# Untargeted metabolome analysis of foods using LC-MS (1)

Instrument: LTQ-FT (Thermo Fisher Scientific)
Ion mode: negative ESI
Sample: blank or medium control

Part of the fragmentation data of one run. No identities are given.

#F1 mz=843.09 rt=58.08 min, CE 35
277.26 (51), 668.01 (58), 749.91 (44), 758.61 (57), 760.73 (100), 773.71 (32), 787.86 (60), 799.68 (73), 814.66 (24), 826.91 (32)

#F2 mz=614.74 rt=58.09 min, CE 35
311.88 (46), 427.37 (72), 477.29 (68), 522.46 (50), 539.23 (50), 565.15 (73), 569.25 (71), 578.41 (100), 592.34 (62), 604.02 (72)

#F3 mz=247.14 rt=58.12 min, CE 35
229.09 (100), 231.18 (2)

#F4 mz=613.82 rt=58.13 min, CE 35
397.10 (13), 411.35 (14), 520.34 (21), 521.39 (26), 566.34 (42), 567.71 (100), 570.16 (11), 577.36 (26), 593.53 (20), 595.78 (37)

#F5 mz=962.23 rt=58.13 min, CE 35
455.36 (55), 848.58 (77), 917.99 (59), 933.49 (86), 941.96 (100), 943.75 (54), 945.60 (35), 954.02 (98), 956.73 (64)

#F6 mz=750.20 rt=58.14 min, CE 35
548.22 (55), 654.13 (91), 694.69 (25), 703.82 (36), 704.51 (24), 727.33 (92), 731.97 (41), 732.59 (100), 738.53 (26), 740.98 (67)

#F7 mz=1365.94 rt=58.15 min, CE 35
1105.99 (100)

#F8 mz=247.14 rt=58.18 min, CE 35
229.14 (100), 231.24 (4)

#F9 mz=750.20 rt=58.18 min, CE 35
372.33 (86), 409.26 (45), 490.07 (52), 630.39 (49), 677.67 (100), 703.98 (94), 706.15 (41), 706.78 (46), 717.71 (40), 732.96 (59)

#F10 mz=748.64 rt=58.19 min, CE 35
330.23 (50), 616.46 (38), 620.33 (29), 634.14 (61), 658.73 (33), 676.29 (55), 703.40 (29), 725.59 (30), 730.01 (100), 731.02 (28)

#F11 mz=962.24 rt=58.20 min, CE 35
584.69 (24), 801.61 (100), 925.61 (48), 945.47 (28)

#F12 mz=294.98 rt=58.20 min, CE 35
211.10 (3), 212.29 (1), 230.99 (100), 249.23 (2), 251.03 (8), 264.99 (1), 265.65 (2), 267.12 (3), 277.14 (21), 295.29 (2)

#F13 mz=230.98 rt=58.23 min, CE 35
93.94 (4), 169.07 (14), 184.72 (35), 187.05 (44), 190.63 (6), 194.89 (15), 200.98 (6), 213.15 (100), 215.16 (4), 216.06 (7)

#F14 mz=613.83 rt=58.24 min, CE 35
421.43 (29), 513.13 (33), 515.91 (27), 555.65 (49), 566.88 (18), 567.95 (31), 577.86 (29), 595.49 (100), 597.14 (20), 604.67 (76)

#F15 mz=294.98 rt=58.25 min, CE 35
161.28 (2), 199.08 (2), 223.14 (2), 231.05 (100), 249.08 (6), 251.17 (8), 258.88 (2), 267.07 (3), 277.12 (21), 279.09 (3)

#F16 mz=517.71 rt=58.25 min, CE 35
359.33 (45), 444.16 (89), 448.84 (81), 459.28 (47), 471.79 (100), 480.29 (48), 482.36 (38), 490.71 (52), 500.00 (43), 507.84 (69)

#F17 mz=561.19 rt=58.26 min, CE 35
285.18 (14), 468.95 (16), 487.79 (47), 498.93 (21), 500.23 (16), 501.02 (21), 503.84 (22), 515.15 (100), 516.17 (40), 538.04 (26)

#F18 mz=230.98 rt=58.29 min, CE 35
148.95 (18), 152.79 (21), 170.02 (12), 170.99 (31), 181.11 (27), 184.78 (43), 186.95 (60), 192.75 (32), 213.19 (100), 217.57 (13)

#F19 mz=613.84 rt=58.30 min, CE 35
481.28 (35), 495.30 (40), 516.76 (43), 556.61 (33), 565.33 (34), 567.78 (28), 569.24 (53), 594.98 (100), 595.71 (44), 597.04 (66)

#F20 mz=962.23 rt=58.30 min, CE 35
633.54 (40), 665.66 (14), 847.09 (91), 888.76 (19), 916.20 (54), 920.76 (17), 926.00 (37), 929.48 (100), 942.71 (39), 943.58 (12)

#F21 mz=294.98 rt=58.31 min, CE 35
179.70 (2), 193.06 (4), 210.06 (3), 215.21 (2), 226.91 (2), 231.00 (100), 250.98 (12), 252.19 (4), 259.91 (3), 277.16 (16)

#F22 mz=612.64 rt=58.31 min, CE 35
486.42 (18), 538.17 (19), 566.16 (100), 567.01 (73), 575.59 (31), 583.01 (17), 591.95 (32), 593.41 (28), 594.16 (23), 595.24 (45)

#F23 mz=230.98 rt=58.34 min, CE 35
125.03 (8), 136.74 (6), 146.82 (4), 169.19 (7), 180.87 (4), 186.22 (9), 186.90 (21), 188.92 (16), 195.06 (7), 213.18 (100)

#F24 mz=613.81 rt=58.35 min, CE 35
517.06 (30), 566.94 (49), 567.99 (100), 568.97 (28), 581.52 (24), 584.83 (36), 594.03 (23), 595.00 (59), 595.73 (41), 603.27 (80)

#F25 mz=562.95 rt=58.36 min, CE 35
353.34 (33), 389.05 (19), 402.25 (41), 489.29 (23), 509.89 (21), 516.89 (59), 519.21 (78), 526.66 (51), 543.09 (23), 544.79 (100)

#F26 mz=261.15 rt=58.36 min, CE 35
214.97 (4), 243.08 (100), 243.84 (1), 245.21 (2)

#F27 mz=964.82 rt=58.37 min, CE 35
756.16 (19), 873.07 (61), 925.91 (27), 937.49 (100), 949.26 (24)

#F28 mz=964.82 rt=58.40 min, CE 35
520.31 (18), 768.95 (26), 904.16 (9), 917.27 (10), 918.04 (19), 918.93 (47), 955.53 (100)

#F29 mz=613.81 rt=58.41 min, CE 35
252.26 (14), 416.11 (11), 461.58 (20), 542.25 (26), 567.15 (57), 568.82 (41), 584.96 (18), 595.89 (100), 605.69 (42), 614.12 (34)

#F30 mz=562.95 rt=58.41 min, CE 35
406.24 (83), 466.56 (62), 467.54 (39), 487.88 (55), 503.51 (87), 517.37 (78), 518.97 (75), 527.29 (74), 544.53 (44), 554.16 (100)

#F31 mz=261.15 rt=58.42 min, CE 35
215.05 (2), 217.10 (1), 243.09 (100), 243.80 (3), 245.24 (1)

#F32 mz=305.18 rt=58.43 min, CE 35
174.97 (6), 209.01 (2), 227.09 (16), 243.26 (9), 244.79 (2), 258.94 (3), 261.28 (5), 269.18 (11), 271.24 (5), 287.23 (100)

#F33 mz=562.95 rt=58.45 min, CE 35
287.28 (43), 373.61 (33), 449.29 (100), 494.09 (21), 494.93 (35), 517.13 (25), 544.16 (35), 545.05 (64), 553.92 (41), 562.79 (21)

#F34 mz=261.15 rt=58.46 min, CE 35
192.90 (1), 243.13 (100), 243.87 (1), 245.00 (3)

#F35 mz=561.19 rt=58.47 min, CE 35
332.09 (26), 332.96 (19), 364.23 (19), 514.92 (100), 515.64 (45), 523.21 (17), 524.72 (30), 542.50 (46), 543.86 (22), 552.70 (23)

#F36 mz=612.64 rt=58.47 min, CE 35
341.01 (37), 504.89 (39), 516.20 (47), 565.05 (31), 566.04 (99), 575.08 (20), 594.32 (86), 595.19 (25), 602.94 (100), 603.97 (43)

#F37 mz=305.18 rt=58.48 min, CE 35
175.07 (11), 193.18 (6), 227.12 (10), 243.16 (9), 258.77 (3), 260.95 (14), 269.28 (8), 271.23 (3), 285.21 (5), 287.18 (100)

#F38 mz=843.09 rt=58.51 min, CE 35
446.12 (59), 594.66 (26), 632.93 (62), 725.06 (38), 727.25 (57), 775.21 (75), 784.68 (89), 797.78 (96), 811.88 (50), 825.04 (100)

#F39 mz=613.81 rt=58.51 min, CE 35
293.13 (36), 516.98 (39), 518.46 (35), 568.01 (64), 569.64 (90), 577.00 (71), 595.21 (59), 595.84 (98), 596.81 (38), 605.04 (100)

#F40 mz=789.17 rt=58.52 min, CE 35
448.62 (24), 505.30 (20), 625.28 (51), 629.44 (34), 699.07 (13), 726.74 (9), 730.90 (15), 742.85 (13), 765.75 (67), 771.07 (100)

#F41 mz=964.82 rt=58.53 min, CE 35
865.52 (36), 903.31 (8), 932.19 (75), 941.88 (22), 942.52 (57), 947.04 (100)

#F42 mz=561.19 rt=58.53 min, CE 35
307.02 (16), 496.76 (20), 501.17 (33), 514.93 (42), 515.61 (41), 516.74 (20), 542.86 (100), 544.08 (35), 546.13 (17), 561.23 (41)

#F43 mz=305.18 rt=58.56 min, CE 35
174.94 (2), 205.14 (3), 209.20 (3), 231.42 (6), 243.15 (23), 253.23 (5), 259.17 (4), 269.02 (15), 286.45 (26), 287.26 (100)

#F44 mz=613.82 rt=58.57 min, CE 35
343.72 (15), 420.49 (22), 488.50 (21), 497.11 (16), 567.24 (27), 568.66 (14), 570.38 (20), 595.30 (100), 595.98 (66), 604.75 (15)

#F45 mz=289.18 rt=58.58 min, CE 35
187.03 (2), 218.88 (2), 227.00 (1), 245.14 (2), 253.01 (2), 271.27 (100), 272.15 (1), 273.23 (3)

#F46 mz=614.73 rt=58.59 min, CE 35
455.78 (59), 460.51 (38), 525.08 (28), 544.71 (45), 567.84 (100), 570.31 (56), 586.65 (33), 588.14 (35), 596.24 (41), 597.35 (70)

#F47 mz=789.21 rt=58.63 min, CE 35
624.37 (39), 671.18 (40), 695.12 (100), 717.96 (38), 726.45 (26), 744.56 (39), 746.10 (41), 760.67 (90), 765.91 (34), 779.40 (72)

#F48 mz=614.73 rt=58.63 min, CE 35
350.17 (20), 385.11 (24), 450.33 (38), 544.16 (38), 568.29 (52), 569.03 (100), 577.26 (35), 578.98 (79), 596.01 (58), 596.66 (30)

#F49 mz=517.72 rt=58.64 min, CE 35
448.98 (35), 454.33 (98), 471.26 (76), 472.45 (56), 473.18 (72), 479.83 (51), 481.31 (96), 482.45 (100), 499.48 (56), 500.10 (70)

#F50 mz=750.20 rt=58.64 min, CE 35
651.22 (40), 661.96 (100), 665.79 (92), 682.01 (40), 685.79 (51), 704.21 (65), 706.03 (42), 732.50 (49), 746.88 (34), 750.59 (51)

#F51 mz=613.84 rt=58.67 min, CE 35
284.05 (35), 431.18 (24), 567.33 (63), 569.72 (49), 576.76 (36), 584.08 (49), 595.22 (48), 596.08 (100), 601.67 (26), 603.56 (57)

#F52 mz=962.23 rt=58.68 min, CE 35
852.29 (72), 862.09 (79), 915.87 (100), 939.62 (75), 941.82 (22), 943.48 (64)

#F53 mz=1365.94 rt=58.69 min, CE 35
907.29 (48), 1033.03 (100)

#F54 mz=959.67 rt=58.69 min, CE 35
923.45 (100)

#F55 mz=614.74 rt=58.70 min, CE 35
402.24 (20), 445.47 (33), 474.88 (23), 527.21 (25), 540.01 (22), 546.87 (30), 568.02 (41), 578.28 (28), 596.75 (100), 604.89 (22)

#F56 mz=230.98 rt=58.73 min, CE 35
92.97 (8), 97.05 (8), 172.55 (7), 184.80 (26), 186.92 (59), 194.97 (18), 202.67 (8), 210.98 (7), 213.11 (100), 215.15 (18)

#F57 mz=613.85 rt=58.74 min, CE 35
443.72 (71), 459.62 (48), 527.11 (55), 567.11 (100), 567.89 (88), 569.16 (60), 577.48 (55), 595.18 (47), 596.25 (42), 611.82 (37)

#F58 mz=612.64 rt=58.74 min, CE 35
412.23 (32), 501.87 (20), 565.55 (58), 566.67 (37), 581.42 (52), 582.11 (22), 589.55 (32), 594.89 (100), 604.12 (34), 612.51 (31)

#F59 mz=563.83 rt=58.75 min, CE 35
201.85 (46), 468.27 (38), 474.42 (44), 477.59 (48), 491.85 (33), 503.45 (33), 517.46 (100), 528.28 (78), 546.38 (35), 554.85 (32)

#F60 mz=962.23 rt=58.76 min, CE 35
675.82 (23), 775.89 (44), 915.83 (11), 943.62 (100), 944.65 (41)
